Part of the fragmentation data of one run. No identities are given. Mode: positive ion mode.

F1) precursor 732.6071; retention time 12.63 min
112.093 5
121.110 8
135.119 5
184.078 100
185.085 6
307.307 11
337.282 6
338.287 7
339.299 53
340.301 25
341.303 6
392.302 13
392.347 5
395.302 5
466.339 6
588.560 9
589.566 12
590.581 10
591.586 22
592.593 11
594.194 5
690.403 5

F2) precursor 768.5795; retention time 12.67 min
146.985 4
184.077 100
185.079 8
330.283 3
341.312 13
627.546 21
628.549 13
629.549 3

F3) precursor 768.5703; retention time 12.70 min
125.002 5
184.076 100
185.080 11
203.183 4
341.310 16
342.313 4
627.544 35
628.550 12
629.554 4

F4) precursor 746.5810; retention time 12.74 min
124.999 4
184.076 100
185.078 15
186.080 4
247.242 4
265.255 7
267.269 3
292.311 4
308.306 4
339.292 7
359.261 4
361.284 4
558.027 3
603.546 41
604.550 23
605.554 10
606.558 6
705.492 3
746.575 7

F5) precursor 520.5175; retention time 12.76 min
90.120 5
105.071 5
109.926 6
184.077 6
187.048 7
219.061 5
250.261 6
252.275 14
253.828 6
256.256 5
264.272 100
265.275 28
266.277 9
271.139 5
282.224 5
282.282 17
295.023 6
305.212 6
347.186 6
387.354 5
460.459 5
482.285 5

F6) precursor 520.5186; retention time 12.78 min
252.272 17
264.273 100
265.276 21
282.285 23
283.286 4
520.516 3

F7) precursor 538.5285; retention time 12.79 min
252.273 11
264.274 100
265.276 16
282.284 14
283.287 3

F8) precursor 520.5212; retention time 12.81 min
252.272 17
253.275 4
264.273 100
265.277 20
282.284 13
283.288 3

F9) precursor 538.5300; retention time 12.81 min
252.273 15
264.275 100
265.277 25
282.285 19
283.287 4
520.519 3

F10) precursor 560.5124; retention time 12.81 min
131.090 2
149.134 2
175.135 2
219.180 1
221.762 2
272.237 2
279.061 2
281.117 2
289.139 2
311.299 2
326.376 2
345.686 1
375.241 2
384.969 2
440.960 2
466.073 2
531.401 2
542.508 1
544.512 2
551.366 2
557.371 2
560.512 100

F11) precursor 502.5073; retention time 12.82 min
112.844 8
123.115 7
147.090 8
165.098 5
175.091 7
191.151 6
210.160 7
236.238 6
242.178 7
252.190 8
252.266 8
264.225 8
264.273 100
264.322 8
265.276 23
267.281 5
279.118 6
312.320 7
455.415 5
484.201 6
499.418 6
500.369 11

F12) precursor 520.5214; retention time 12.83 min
252.273 13
253.275 3
264.273 100
265.276 25
282.284 17
283.287 3

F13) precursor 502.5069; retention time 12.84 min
97.077 6
148.126 7
161.132 6
177.161 11
183.213 9
232.998 7
233.229 7
236.243 8
248.222 6
250.274 7
256.276 7
264.271 100
264.322 6
265.275 18
276.851 7
350.738 7
361.277 6
362.313 6
454.426 6
475.306 7
499.493 7
500.426 6

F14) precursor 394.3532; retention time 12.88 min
109.108 15
125.003 12
133.065 9
134.098 43
135.107 11
137.099 9
151.033 11
161.001 9
167.036 8
183.915 9
206.112 8
209.086 11
245.118 13
247.202 8
302.225 9
322.253 15
333.179 13
337.240 9
340.383 9
378.265 9
392.405 9
394.352 100

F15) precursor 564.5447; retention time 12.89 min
250.256 11
251.257 4
252.268 4
262.257 100
263.259 21
264.271 28
265.276 6
280.267 21
281.268 6
282.282 7
516.524 4
546.532 6

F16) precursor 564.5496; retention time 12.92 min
236.243 4
250.259 9
251.262 5
252.276 15
262.260 100
263.263 24
264.274 71
265.278 16
280.270 17
281.272 4
282.285 23
283.292 4
528.529 4
546.538 6

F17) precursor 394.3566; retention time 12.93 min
144.017 9
147.021 10
149.024 10
167.041 9
170.999 9
184.079 14
200.009 10
211.157 9
242.174 12
243.078 10
244.136 9
253.166 12
261.295 10
303.240 18
323.269 9
346.347 11
348.270 10
349.240 19
350.254 11
392.180 12
392.343 18
394.357 100

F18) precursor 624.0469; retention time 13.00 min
393.978 3
477.998 6
540.018 12
558.026 4
622.043 100

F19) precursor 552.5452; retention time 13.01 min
250.256 8
252.274 7
264.273 57
265.277 10
266.287 16
267.292 5
268.266 3
278.290 100
279.294 23
282.284 9
283.291 4
296.299 19
297.302 3
534.534 5

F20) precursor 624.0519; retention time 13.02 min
393.981 4
476.006 4
478.002 6
540.023 13
558.032 4
622.048 100
624.051 3

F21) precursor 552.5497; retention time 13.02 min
238.255 3
250.259 20
252.277 13
253.278 3
264.276 100
265.280 17
266.290 10
267.298 3
268.271 4
278.292 57
279.293 15
282.286 21
283.290 5
296.303 9
516.530 4
534.539 5

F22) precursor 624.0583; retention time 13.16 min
476.010 3
478.005 5
540.026 13
558.036 5
622.052 100
624.057 3

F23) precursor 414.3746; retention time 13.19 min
113.967 5
141.063 6
212.903 5
213.164 5
227.080 5
244.179 5
245.184 4
246.199 4
248.127 5
254.138 4
320.803 5
366.378 4
370.319 5
373.209 3
375.181 4
398.339 10
399.341 5
400.351 3
401.354 6
411.165 4
412.186 5
414.373 100

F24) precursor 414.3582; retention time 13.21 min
103.084 8
124.994 9
167.979 7
172.981 9
175.112 10
177.059 9
184.067 9
216.124 8
232.158 6
246.171 6
260.123 7
277.822 10
287.203 7
343.987 9
353.120 7
358.297 7
362.338 8
367.300 11
373.283 7
389.183 10
412.323 7
414.355 100

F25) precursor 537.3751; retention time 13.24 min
92.056 12
123.115 8
163.103 7
239.219 9
240.139 8
252.258 8
253.257 8
256.249 9
264.260 22
264.327 8
265.270 9
268.291 7
272.169 8
273.151 9
282.266 24
284.280 9
299.291 9
312.915 8
522.529 7
535.307 30
535.494 7
537.374 100

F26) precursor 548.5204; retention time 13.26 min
93.064 5
96.083 6
116.045 6
186.185 8
221.185 5
236.230 17
252.258 22
254.241 6
264.258 100
265.263 24
266.261 5
267.247 5
282.268 17
283.271 6
404.302 5
477.805 5
493.986 8
529.357 5
545.391 6
546.375 6
546.437 5
548.521 8

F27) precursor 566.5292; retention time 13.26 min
236.228 11
237.232 3
252.259 15
253.264 4
264.258 100
265.262 25
282.268 20
283.271 3
284.283 4
548.517 4

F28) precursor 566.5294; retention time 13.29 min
236.227 20
237.231 7
252.258 17
254.236 3
264.259 100
265.261 20
282.268 19
283.272 5
284.281 3

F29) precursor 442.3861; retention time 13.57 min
90.972 9
127.060 12
172.126 9
172.847 12
210.927 6
232.161 11
271.723 10
275.148 8
307.192 14
308.150 8
315.246 10
317.119 8
327.214 7
328.249 9
371.223 8
395.390 7
396.217 9
422.409 7
427.363 8
439.384 8
439.483 7
442.389 100

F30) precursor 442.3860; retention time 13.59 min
133.076 8
147.830 9
163.008 7
179.133 7
190.144 5
213.115 6
215.244 12
261.018 6
279.135 6
285.131 8
291.195 9
312.981 6
322.240 6
327.213 13
373.208 8
399.126 12
399.229 6
410.109 6
439.483 7
440.363 5
440.392 8
442.387 100

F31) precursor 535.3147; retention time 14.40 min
140.045 11
214.078 9
233.063 6
233.191 8
236.199 10
355.233 5
368.143 8
403.204 5
409.180 7
434.954 6
465.216 7
477.828 7
478.328 6
485.764 6
487.808 8
489.407 9
490.234 6
532.423 6
533.304 5
533.381 10
535.314 100

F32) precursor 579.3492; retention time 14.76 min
132.967 8
170.053 7
184.074 8
227.082 6
248.772 6
273.127 8
311.383 7
327.220 7
331.191 8
355.145 10
355.984 8
373.218 6
374.229 9
390.130 7
391.194 7
513.354 9
533.357 9
576.422 6
577.346 9
577.386 11
577.435 7
579.348 100

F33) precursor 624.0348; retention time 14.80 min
331.952 4
351.955 4
373.961 4
393.969 6
413.979 4
475.993 4
477.991 7
540.004 19
541.011 5
558.012 4
622.028 100
624.028 8

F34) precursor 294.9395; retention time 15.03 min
74.960 9
98.911 11
115.964 100
116.974 9
117.959 99
118.962 13
119.958 26
147.085 14
157.058 12
178.986 13
185.095 13
185.967 10
191.035 10
209.132 14
211.132 12
211.953 12
212.953 11
213.937 14
229.958 8
252.973 14
280.104 9
293.184 9

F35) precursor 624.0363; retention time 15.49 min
228.987 3
248.916 3
248.979 3
267.940 4
289.943 7
311.957 3
331.953 7
351.965 8
393.974 5
413.979 7
415.974 7
455.994 5
457.980 5
475.992 6
477.991 10
478.994 3
540.010 16
541.016 5
558.022 13
622.035 100

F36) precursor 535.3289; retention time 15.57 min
140.046 9
155.036 11
175.008 8
183.061 9
183.101 9
210.055 7
221.009 10
228.020 9
230.841 8
264.268 8
308.874 6
342.306 7
380.982 7
397.281 10
399.209 10
409.200 8
427.367 7
429.177 7
449.230 8
476.317 10
533.366 8
535.328 100

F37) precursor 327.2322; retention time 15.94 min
111.085 11
116.157 14
124.974 14
133.974 12
158.966 25
174.858 12
202.865 19
204.850 12
210.886 19
215.890 20
218.878 13
222.862 18
225.124 11
228.900 15
233.907 36
238.881 17
243.884 13
245.886 12
251.918 11
263.894 19
325.223 42
327.234 100

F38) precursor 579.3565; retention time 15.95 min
159.967 8
184.068 14
327.228 19
341.178 7
349.203 13
377.217 9
382.357 11
385.184 12
393.160 9
443.251 13
444.214 8
444.256 8
541.271 13
576.583 8
577.342 6
577.524 9
579.358 100

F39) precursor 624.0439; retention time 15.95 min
206.970 4
244.984 4
269.941 4
287.947 5
290.918 4
291.982 3
311.950 4
331.954 5
349.969 3
353.958 7
371.967 4
393.978 12
415.975 4
455.987 4
475.994 6
477.995 5
507.984 4
538.841 4
540.011 14
558.028 9
622.036 100
622.137 4

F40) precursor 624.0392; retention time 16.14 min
393.971 3
413.974 4
455.992 4
475.998 3
477.991 6
540.009 21
558.020 4
622.034 100
624.037 5

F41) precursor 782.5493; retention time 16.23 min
146.978 100
184.069 11
265.245 3
467.243 5
577.505 31
578.508 13
599.486 42
600.489 15
601.493 3
723.477 37
724.480 19
725.481 5
782.548 61

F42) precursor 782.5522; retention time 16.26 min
146.979 100
184.069 14
239.232 4
467.243 3
577.508 27
578.510 13
579.511 3
599.488 37
600.492 17
723.479 39
724.481 17
725.486 5
782.552 59

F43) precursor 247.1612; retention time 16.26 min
107.058 8
124.084 100
125.087 10
148.083 35
149.085 5
165.110 14
189.109 4

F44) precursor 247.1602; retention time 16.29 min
107.058 11
124.084 100
125.086 11
148.083 41
165.109 11
189.108 5

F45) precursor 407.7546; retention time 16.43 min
124.998 62
151.021 24
163.014 96
165.035 36
166.062 24
174.989 28
181.025 26
184.070 55
187.005 29
237.992 23
238.068 22
251.068 25
256.001 56
258.007 32
309.144 33
327.159 27
335.167 100
336.173 29
337.180 47
353.177 30
355.192 86
356.197 28

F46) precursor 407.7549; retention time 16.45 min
124.999 39
131.002 18
163.017 69
166.060 18
170.999 21
172.993 19
174.989 22
179.049 27
181.029 22
184.071 35
203.016 19
214.942 19
240.095 28
252.957 17
309.150 17
327.153 17
329.174 24
333.152 36
335.165 100
337.180 77
353.173 27
355.191 81

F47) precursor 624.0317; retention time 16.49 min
477.988 5
540.004 12
558.015 4
622.029 100

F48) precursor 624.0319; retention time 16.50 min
477.987 5
540.005 11
558.015 4
622.028 100

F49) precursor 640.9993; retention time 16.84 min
161.005 11
214.918 15
232.244 14
248.897 12
250.933 13
276.702 20
330.008 12
395.142 14
413.976 12
414.964 13
418.974 12
453.205 14
454.339 14
479.908 12
495.752 13
503.679 12
518.000 14
530.897 12
582.022 14
582.075 12
602.018 100
603.025 14

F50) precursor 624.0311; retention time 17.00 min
393.968 3
477.987 6
540.003 13
558.013 4
622.028 100

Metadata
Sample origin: Homo sapiens
MS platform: maXis
Method: organic extract, maXis
Material: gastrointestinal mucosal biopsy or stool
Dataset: Human dataset
